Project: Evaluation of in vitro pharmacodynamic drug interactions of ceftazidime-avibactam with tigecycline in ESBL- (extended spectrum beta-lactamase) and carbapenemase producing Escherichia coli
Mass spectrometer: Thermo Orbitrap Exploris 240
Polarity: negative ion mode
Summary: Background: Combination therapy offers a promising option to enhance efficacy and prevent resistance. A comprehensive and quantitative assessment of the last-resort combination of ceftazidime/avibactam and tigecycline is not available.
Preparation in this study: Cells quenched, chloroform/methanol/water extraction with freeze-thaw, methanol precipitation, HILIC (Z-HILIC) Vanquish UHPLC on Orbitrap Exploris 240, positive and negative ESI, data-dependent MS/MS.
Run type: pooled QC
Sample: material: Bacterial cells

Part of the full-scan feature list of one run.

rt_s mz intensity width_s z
549 696.0854 3.3e5 9 1
549 436.0615 2.1e5 6 -
549 518.0641 1.4e5 11 -
549 446.0636 1.1e5 9 -
549 600.0671 1.1e5 7 -
549 615.0865 8.0e4 6 -
550 190.0519 2.8e5 16 -
550 121.0611 2.8e5 11 -
550 263.1046 2.2e5 6 -
550 121.0296 1.1e5 17 -
550 431.1247 1.0e5 7 -
551 206.0386 1.2e5 8 -
551 203.0232 1.1e5 43 -
552 388.9851 9.6e4 20 -
552 61.2264 9.0e4 4 -
552 449.0735 8.7e4 9 -
552 466.0510 8.4e4 8 -
554 121.0886 1.4e5 168 -
555 179.0383 5.3e5 33 -
555 85.0295 2.8e5 5 -
555 128.0047 1.5e5 13 -
555 688.4917 1.0e5 15 1
556 61.9884 1.9e6 9 -
556 448.1499 9.2e4 7 -
557 258.1823 1.9e5 6 -
557 294.1792 1.1e5 17 -
557 605.0039 9.6e4 17 -
557 61.0181 2.3e6 9 -
557 307.0676 2.9e5 8 1
557 367.0891 2.0e5 8 1
557 523.0010 1.5e5 9 1
557 267.0718 1.1e5 13 -
557 253.1446 9.5e4 9 -
557 251.0592 8.6e4 23 -
557 235.1214 8.5e4 15 -
558 222.0303 2.7e5 12 -
558 266.0743 1.2e5 9 -
558 167.0327 1.1e5 8 -
559 323.0446 3.5e5 13 -
559 119.0171 7.0e5 22 -
559 141.0404 3.5e5 6 -
559 352.2135 2.3e5 24 -
559 223.0272 1.9e5 18 -
559 106.0412 1.4e5 3 -
560 140.9943 3.5e5 6 -
560 303.0339 1.5e5 11 -
560 112.9857 1.3e5 129 -
560 493.0844 8.9e4 11 -
560 234.9759 8.3e4 55 -
561 119.0171 6.2e5 3 1
562 143.9915 7.3e5 15 -
564 425.0586 8.7e4 9 1
564 83.0251 4.2e5 14 -
565 140.9942 2.5e5 10 -
565 146.9660 1.4e6 5 -
567 61.0181 2.1e6 2 -
568 119.0171 4.5e5 7 -
568 129.9759 1.8e5 19 -
569 83.0251 5.1e5 5 -
569 169.0556 8.4e4 9 -
570 156.9910 8.5e5 54 -
572 61.0181 2.0e6 4 -
573 140.9945 1.6e5 4 -
575 141.0400 1.8e5 7 -
576 140.9936 1.5e5 6 -
577 127.0014 1.6e6 4 -
577 202.0264 9.1e4 141 -
579 61.0182 2.0e6 3 -
580 61.0181 2.1e6 6 -
580 116.9726 1.9e5 19 -
580 217.0031 5.7e5 142 -
581 141.0398 1.3e5 11 -
582 91.0302 8.4e4 24 -
582 121.9442 8.4e4 32 -
582 73.0295 3.8e5 56 -
582 106.0412 9.8e4 4 -
583 146.9684 8.5e4 4 -
584 141.0207 1.7e5 7 -
584 61.0181 2.0e6 2 -
585 119.9471 2.4e5 36 -
585 83.0251 5.4e5 18 -
586 77.0285 1.5e6 3 -
586 159.0317 3.5e5 4 -
586 74.0248 2.6e5 3 -
587 162.0063 2.2e5 6 -
587 61.0181 2.0e6 4 -
587 323.0380 7.7e4 6 -
588 77.0285 1.7e6 5 -
588 155.0019 3.0e5 54 1
588 320.0477 1.4e5 18 -
588 293.0287 1.1e5 16 -
588 180.9237 1.1e5 58 -
588 455.0978 7.7e4 8 1
589 61.0182 2.0e6 5 -
589 388.0744 1.1e5 17 1
590 85.9997 8.2e4 137 -
590 141.0398 1.0e5 8 -
591 141.0207 1.3e5 18 -
592 140.9937 9.6e4 6 -
593 145.0620 1.0e6 8 -
